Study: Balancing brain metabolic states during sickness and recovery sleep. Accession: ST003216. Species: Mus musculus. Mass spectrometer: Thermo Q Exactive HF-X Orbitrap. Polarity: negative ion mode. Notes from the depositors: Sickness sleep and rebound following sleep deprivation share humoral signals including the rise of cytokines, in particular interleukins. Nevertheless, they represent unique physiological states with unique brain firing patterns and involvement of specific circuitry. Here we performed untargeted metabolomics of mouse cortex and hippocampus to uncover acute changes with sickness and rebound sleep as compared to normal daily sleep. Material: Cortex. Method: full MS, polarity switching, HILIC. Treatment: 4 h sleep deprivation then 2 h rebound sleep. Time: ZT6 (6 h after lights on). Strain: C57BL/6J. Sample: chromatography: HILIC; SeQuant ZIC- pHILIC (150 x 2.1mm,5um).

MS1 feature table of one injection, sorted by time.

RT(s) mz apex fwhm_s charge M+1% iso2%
1027 174.9377 8.3e5 25 - - -
1028 121.0294 4.4e6 16 - - -
1028 196.9386 3.3e6 56 - - -
1028 94.9903 2.9e6 25 - - -
1028 112.0516 1.5e6 17 - - -
1028 93.0013 1.0e6 23 - - -
1028 174.9750 7.8e5 5 - - -
1029 94.9806 4.4e6 9 - - -
1029 89.0244 1.2e6 6 - - -
1029 351.9240 9.0e5 143 - - -
1033 143.1076 3.1e6 6 - - -
1033 129.0920 2.7e6 16 - - -
1035 78.9590 3.0e6 6 - - -
1036 93.0345 4.4e6 23 - - -
1036 94.9902 2.1e6 9 - - -
1036 175.9598 1.5e6 156 - - -
1037 138.0196 3.9e6 17 - - -
1037 143.1077 3.2e6 8 - - -
1037 96.9696 1.7e6 5 - - -
1037 174.9620 6.7e5 8 - - -
1037 87.7311 3.4e5 148 - - -
1038 174.9522 1.1e6 28 - - -
1038 115.0400 1.0e6 5 - - -
1038 151.0400 7.3e5 149 - - -
1038 156.9425 3.1e5 24 - - -
1042 96.9696 1.6e6 9 - - -
1042 212.9125 1.6e6 19 - - -
1043 93.0013 9.2e5 9 - - -
1044 101.0607 4.4e6 23 - - -
1044 121.0294 4.4e6 28 - - -
1044 78.9590 3.2e6 14 - - -
1044 176.9607 1.6e6 12 - - -
1045 94.9806 4.3e6 10 - - -
1045 238.8917 1.2e6 88 - - -
1046 174.9384 8.1e5 20 - - -
1047 138.0195 3.6e6 5 - - -
1047 73.0294 2.0e6 27 - - -
1047 275.8818 3.8e5 148 - - -
1049 89.0244 1.2e6 15 - - -
1049 191.0197 5.9e5 153 - - -
1051 93.0345 4.2e6 6 - - -
1052 128.0352 3.4e6 6 - - -
1052 129.0920 2.5e6 14 - - -
1052 94.9929 3.5e5 32 - - -
1053 73.0294 2.0e6 29 - - -
1053 115.0400 9.1e5 29 1 9 -
1053 152.0352 6.3e5 42 - - -
1054 93.0345 4.2e6 10 - - -
1054 138.0196 3.8e6 6 - - -
1054 84.0090 1.8e6 17 - - -
1054 166.9936 1.4e6 8 - - -
1054 93.0012 9.6e5 11 - - -
1059 78.9590 3.1e6 14 - - -
1062 143.1076 3.2e6 5 - - -
1063 128.0352 3.1e6 14 - - -
1064 115.0763 4.4e6 3 - - -
1064 78.9589 3.1e6 5 - - -
1065 89.0244 1.1e6 9 - - -
1067 138.0195 3.9e6 9 - - -
1067 143.1076 3.0e6 7 - - -
1067 171.1390 1.5e6 12 - - -
1067 166.9937 1.1e6 9 - - -
1070 84.0090 1.6e6 11 - - -
1070 93.0012 9.9e5 37 - - -
1070 174.9745 7.8e5 7 - - -
1071 174.9529 8.1e5 14 - - -
1072 89.0244 1.3e6 7 - - -
1073 94.9805 4.3e6 17 - - -
1073 101.0607 4.1e6 9 - - -
1073 138.0195 3.6e6 10 - - -
1073 78.9590 3.3e6 10 - - -
1073 96.9695 1.7e6 6 - - -
1073 176.9607 1.6e6 15 - - -
1073 112.0515 1.4e6 9 - - -
1073 214.9366 7.1e5 159 - - -
1074 128.0352 3.4e6 10 - - -
1074 174.9520 1.2e6 28 - - -
1074 358.9064 5.2e5 136 - - -
1074 156.9423 3.3e5 27 - - -
1074 350.9080 3.1e5 16 - - -
1076 171.1390 1.7e6 29 - - -
1076 332.9101 4.4e5 143 - - -
1077 129.0920 2.6e6 21 - - -
1077 84.0090 1.5e6 10 - - -
1078 128.0352 2.9e6 5 - - -
1081 87.0451 3.3e6 21 - - -
1081 73.0294 2.0e6 7 - - -
1081 726.7938 1.2e6 114 - - -
1081 89.0243 1.1e6 9 - - -
1082 94.9805 4.4e6 8 - - -
1082 93.0345 4.4e6 9 - - -
1082 101.0607 4.3e6 5 - - -
1082 121.0294 4.3e6 17 - - -
1082 143.1076 3.3e6 12 - - -
1082 84.0090 1.5e6 3 - - -
1082 352.9247 9.0e5 144 - - -
1082 702.8494 7.9e5 114 - - -
1082 112.9855 6.9e5 186 - - -
1084 138.0195 3.9e6 7 - - -
1085 176.9606 1.6e6 17 - - -
1086 84.0090 1.6e6 15 - - -
1088 138.0195 3.8e6 7 - - -
1088 96.9695 1.6e6 15 - - -
1088 174.9525 1.0e6 23 - - -
1089 101.0607 4.4e6 8 - - -
1089 93.0345 3.9e6 8 - - -
1089 143.1076 3.1e6 16 - - -
1089 174.9610 1.2e6 64 - - -
1089 156.9498 3.7e5 62 - - -
1089 174.9636 3.4e5 7 - - -
1089 350.9331 3.3e5 28 - - -
1090 121.0294 4.2e6 10 - - -
1091 196.9385 2.2e6 48 - - -
1091 73.0294 2.0e6 7 - - -
1091 174.9382 8.5e5 23 - - -
1093 878.8139 3.2e5 61 - - -
1094 93.0345 4.4e6 12 - - -
1094 96.9695 1.6e6 5 - - -
1094 174.9521 1.1e6 21 - - -
1094 350.9083 3.0e5 37 - - -
1095 152.0352 5.8e5 110 - - -
1096 115.0763 4.6e6 5 - - -
1096 128.0352 3.1e6 5 - - -
1096 166.9936 1.3e6 9 - - -
1096 216.9252 8.6e5 96 - - -
1098 73.0294 2.0e6 11 - - -
1099 219.1753 2.8e6 21 - - -
1100 101.0607 4.6e6 5 - - -
1100 128.0352 3.3e6 5 - - -
1100 96.9695 1.6e6 21 - - -
1100 550.8303 5.3e5 127 - - -
1102 94.9805 4.4e6 17 - - -
1102 84.0090 1.4e6 6 - - -
1103 84.0090 1.6e6 16 - - -
1103 91.0301 3.2e5 5 - - -
1104 528.8889 2.9e5 114 - - -
1105 219.1753 2.7e6 5 - - -
1105 94.9911 2.1e6 3 - - -
1105 89.0243 1.3e6 14 - - -
1106 128.0352 3.3e6 14 - - -
1107 176.9606 1.5e6 42 - - -
1107 115.0399 9.4e5 70 - - -
1109 138.0195 3.8e6 9 - - -
1109 129.0920 2.3e6 17 - - -
1109 89.0243 1.3e6 6 - - -
1111 174.9739 5.9e5 7 - - -
1111 174.9633 3.3e5 5 - - -
1112 174.9620 7.1e5 12 - - -
1113 93.0345 4.1e6 8 - - -
1113 73.0294 2.0e6 24 - - -
1114 94.9903 2.2e6 26 - - -
1114 174.9369 6.6e5 10 - - -
1115 171.1390 1.6e6 33 - - -
1115 166.9938 1.4e6 10 - - -
1115 174.9751 8.2e5 19 - - -
1116 89.0243 1.2e6 14 - - -
1116 174.9518 9.2e5 16 - - -
1116 374.8663 6.1e5 140 - - -
1118 174.0408 1.5e6 8 - - -
1120 143.1076 3.0e6 6 - - -
1120 101.0243 6.5e5 121 - - -
1121 372.8903 4.3e5 142 1 11 -
1122 121.0294 4.2e6 19 - - -
1122 128.0352 3.4e6 11 - - -
1122 87.0451 3.3e6 18 - - -
1122 219.1753 2.8e6 18 - - -
1122 129.0920 2.3e6 10 - - -
1122 84.0090 1.5e6 34 - - -
1123 166.9936 1.3e6 48 - - -
1123 174.9388 5.6e5 3 - - -
1124 112.0515 1.3e6 3 - - -
1127 96.9695 1.6e6 9 - - -
1127 548.8543 3.1e5 118 - - -
1129 121.0294 4.1e6 10 - - -
1129 143.1076 3.0e6 6 - - -
1129 89.0243 1.1e6 9 - - -
1130 101.0607 4.4e6 32 - - -
1130 87.0450 3.2e6 8 - - -
1130 274.8819 3.0e6 142 - - -
1130 112.0515 1.3e6 193 - - -
1130 93.0012 1.0e6 23 - - -
1130 527.8881 3.2e5 133 - - -
1131 129.0920 2.2e6 7 - - -
1132 138.0195 3.8e6 5 - - -
1133 216.9251 9.2e5 24 - - -
1133 109.0406 8.4e5 53 1 9 -
1133 174.9753 7.0e5 21 - - -
1133 550.8427 5.9e5 77 - - -
1133 68.0141 4.4e5 5 - - -
1133 136.0515 3.6e5 26 - - -
1133 122.0358 3.0e5 25 - - -
1134 78.9590 2.7e6 11 - - -
1134 73.0294 2.0e6 10 - - -
1134 174.9522 9.4e5 28 - - -
1134 174.9737 4.4e5 7 - - -
1135 219.1753 2.5e6 9 - - -
1135 94.9901 2.0e6 7 - - -
1135 234.9358 1.5e6 118 - - -
1135 174.9529 7.7e5 20 - - -
1137 374.8784 1.7e6 88 1 3 3
1137 89.0244 1.1e6 10 - - -
1137 216.9252 9.1e5 9 - - -
1137 174.9387 6.4e5 15 - - -
1137 174.9764 5.2e5 6 - - -
1138 174.0407 1.6e6 5 - - -
1138 83.0250 6.2e5 25 - - -
1139 94.9805 4.5e6 26 - - -
1139 87.0451 3.2e6 12 - - -
1139 94.9929 8.7e5 23 - - -
1140 93.0345 4.1e6 27 - - -
1140 143.1076 3.0e6 28 - - -
1141 196.9385 2.5e6 8 - - -
1141 234.9234 1.4e6 152 - - -
1142 73.0294 1.7e6 10 - - -
1142 392.8768 1.4e6 147 1 5 -
1144 115.0763 4.4e6 6 - - -
1144 94.9929 9.2e5 10 - - -
1147 115.0763 4.4e6 5 - - -
1147 394.8844 3.6e5 21 - - -
1148 196.9385 2.8e6 19 - - -
1148 96.9600 4.1e5 14 - - -
1149 255.2328 1.5e6 8 - - -
1152 91.0220 4.6e6 11 - - -
1152 252.9339 1.4e6 21 - - -
1152 330.9112 4.8e5 19 1 14 -
1152 312.9007 3.1e5 18 - - -
1154 234.9233 3.1e6 19 - - -
1154 89.0244 1.1e6 42 1 4 -
1154 86.9747 7.7e5 32 - - -
1154 100.9855 3.5e5 108 - - -
1155 255.2329 2.6e6 72 - - -
1155 265.1478 2.3e6 10 1 11 5
1155 325.1841 8.7e5 10 1 19 -
1155 311.1685 8.6e5 11 1 18 -
1155 339.1996 4.2e5 10 1 23 -
1155 170.9968 4.2e5 46 - - -
1155 297.1527 3.1e5 11 1 20 -
1156 101.0607 4.1e6 14 - - -
1156 264.1604 3.8e5 18 1 19 -
1157 115.0763 4.4e6 5 - - -
1157 121.0294 4.0e6 16 - - -
1157 112.9855 7.0e5 31 - - -
1158 78.9590 7.3e5 8 - - -
1159 121.0294 3.9e6 7 - - -
1160 143.1076 3.0e6 6 - - -
1162 73.0294 2.0e6 17 - - -
1162 205.1596 6.8e5 11 1 16 -
1163 115.0763 4.5e6 9 - - -
1163 105.9358 6.2e5 52 - - -
1164 93.0345 3.8e6 25 - - -
1164 248.9732 1.2e6 9 - - -
1165 128.0352 4.4e6 21 - - -
1165 116.9284 4.2e6 14 - - -
1165 138.0195 3.7e6 8 - - -
1165 84.0091 1.4e6 28 - - -
1165 172.9578 6.3e5 66 - - -
1166 129.0920 2.4e6 39 - - -
1167 91.0220 4.6e6 6 - - -
1167 121.0294 4.1e6 10 - - -
1167 96.9695 1.7e6 47 - - -
1167 112.9855 6.9e5 13 - - -
1167 195.9057 4.0e5 26 - - -
1168 272.8832 4.2e5 29 - - -
1170 194.9058 2.5e6 31 - - -
1170 73.0295 1.9e6 6 - - -
1170 351.3110 6.9e5 46 - - -
1171 78.9590 5.5e5 8 - - -
1171 117.9286 4.6e5 31 1 10 -
1173 116.9285 4.2e6 15 - - -
1173 141.0112 4.4e5 10 - - -
1174 115.0764 4.5e6 6 - - -
1174 73.0295 1.9e6 7 - - -
1178 143.1076 3.0e6 13 - - -
1178 96.9696 1.8e6 18 - - -
1178 166.9936 1.3e6 24 - - -
1179 121.0294 4.1e6 10 - - -
1179 138.0196 3.6e6 14 - - -
1179 137.9404 4.5e5 21 - - -
1180 157.1233 4.3e6 8 - - -
1180 101.0607 4.2e6 23 - - -
1180 129.0920 2.5e6 8 - - -
1182 115.0763 4.6e6 5 - - -
1182 112.9855 7.0e5 6 - - -
1183 87.0451 3.2e6 8 - - -
1183 116.9284 2.9e6 23 - - -
1183 233.8716 5.1e5 44 - - -
1185 101.0607 4.2e6 3 - - -
1185 114.9362 3.3e5 86 - - -
1187 143.1076 3.1e6 13 - - -
1188 101.0607 4.3e6 6 - - -
1188 121.0294 4.1e6 10 - - -
1188 73.0294 2.1e6 48 - - -
1188 112.9855 8.0e5 6 - - -
1188 240.8707 3.7e5 97 - - -
1188 76.9700 3.6e5 47 - - -
1189 138.0196 3.6e6 7 - - -
1189 135.9450 1.4e6 30 - - -
1191 89.0244 1.1e6 6 - - -
1194 143.1076 3.2e6 5 - - -
1195 121.0294 4.0e6 5 - - -
1195 138.0195 3.6e6 5 - - -
1195 87.0451 3.5e6 40 - - -
1195 93.0013 7.3e5 100 - - -
1195 137.9404 5.7e5 56 - - -
1196 96.9695 1.6e6 14 - - -
1196 135.9450 1.4e6 151 - - -
1196 106.0409 1.1e6 9 1 6 -
1197 93.0345 3.9e6 8 - - -
1197 152.0352 5.1e5 31 1 9 -
1198 84.0090 1.4e6 10 - - -
1201 166.9936 1.2e6 12 - - -
1202 174.9565 9.4e5 13 - - -
1203 121.0294 4.2e6 16 - - -
1204 101.0607 4.5e6 9 - - -
1204 93.0345 4.0e6 10 - - -
1204 143.1076 3.1e6 13 - - -
1204 171.1390 1.5e6 185 - - -
1204 76.9700 3.2e5 154 - - -
1205 138.0195 3.6e6 10 - - -
1208 101.0607 4.3e6 7 - - -
1208 121.0294 3.7e6 7 - - -
1209 174.0406 2.3e6 53 - - -
1209 96.9695 1.5e6 7 - - -
1209 166.9935 1.2e6 9 - - -
1209 105.0556 4.8e5 40 - - -
1212 101.0607 4.2e6 5 - - -
1212 133.0141 3.4e5 163 - - -
1214 174.9565 4.2e5 17 - - -
1216 143.1076 3.1e6 6 - - -
1217 93.0345 3.8e6 8 - - -
1217 138.0195 3.4e6 6 - - -
1217 96.9695 1.7e6 41 - - -
1218 107.0362 2.9e5 3 - - -
1219 101.0607 4.4e6 16 - - -
1219 121.0294 4.1e6 7 - - -
1219 129.0920 2.6e6 54 - - -
1220 115.0400 9.2e5 142 - - -
1223 128.0352 4.5e6 8 - - -
1224 112.9855 8.9e5 39 - - -
1225 128.0351 4.2e6 12 - - -
1225 106.0409 1.9e6 13 - - -
1225 152.0352 5.6e5 10 - - -
1227 93.0345 4.0e6 18 - - -
1227 84.0090 1.4e6 30 - - -
1227 166.9936 1.3e6 31 - - -
1228 143.1076 3.2e6 12 - - -
1233 121.0294 4.0e6 7 - - -
1238 121.0294 4.1e6 7 - - -
1238 87.0451 3.3e6 10 - - -
1238 143.1076 3.2e6 5 - - -
1238 129.0920 2.5e6 5 - - -
1239 255.2329 2.9e6 16 - - -
1239 152.0352 5.4e5 13 - - -
1241 101.0607 4.4e6 13 - - -
1242 106.0410 4.3e6 7 1 5 -
1242 107.0362 5.6e5 7 - - -
1242 132.0566 5.4e5 6 - - -
1242 91.0301 5.2e5 6 - - -
1244 255.2329 2.9e6 6 - - -
1246 93.0345 3.9e6 9 - - -
1248 138.0196 3.7e6 18 - - -
1248 87.0451 3.5e6 9 - - -
1248 89.0244 1.1e6 61 - - -
1248 151.0399 6.9e5 74 - - -
1249 101.0607 4.4e6 14 - - -
1249 157.1233 4.2e6 73 - - -
1249 121.0294 4.2e6 9 - - -
1250 143.1076 3.2e6 14 - - -
1250 129.0920 2.5e6 14 - - -
1250 283.2641 2.3e6 104 - - -
1251 255.2329 3.1e6 8 - - -
1253 73.0294 2.1e6 26 - - -
1254 101.0607 4.3e6 6 - - -
1256 157.1233 4.0e6 7 - - -
1256 138.0196 3.5e6 7 - - -
1256 143.1076 3.1e6 7 - - -
1256 73.0295 1.9e6 7 - - -
1256 96.9696 1.5e6 44 - - -
1256 112.9855 9.1e5 41 - - -
1257 129.0920 2.4e6 7 - - -
1262 128.0352 3.4e6 11 - - -
1262 166.9936 1.3e6 41 - - -
1262 198.9542 3.7e5 270 - - -
1263 143.1076 3.3e6 18 - - -
1264 101.0607 4.5e6 15 - - -
1264 121.0294 4.1e6 6 - - -
1264 87.0451 3.5e6 16 - - -
1264 120.0566 4.2e5 5 - - -
1265 109.0406 1.5e6 5 - - -
1265 83.0251 1.3e6 6 - - -
1265 107.0362 8.7e5 3 - - -
1265 91.0301 7.6e5 3 - - -
1265 132.0566 7.0e5 3 - - -
1265 92.0254 5.9e5 6 - - -
1265 145.0519 4.9e5 5 - - -
1265 136.0515 4.7e5 3 - - -
1265 82.0410 4.4e5 5 - - -
1265 148.0515 4.2e5 5 - - -
1265 110.0359 3.9e5 6 - - -
1265 134.0359 3.5e5 5 - - -
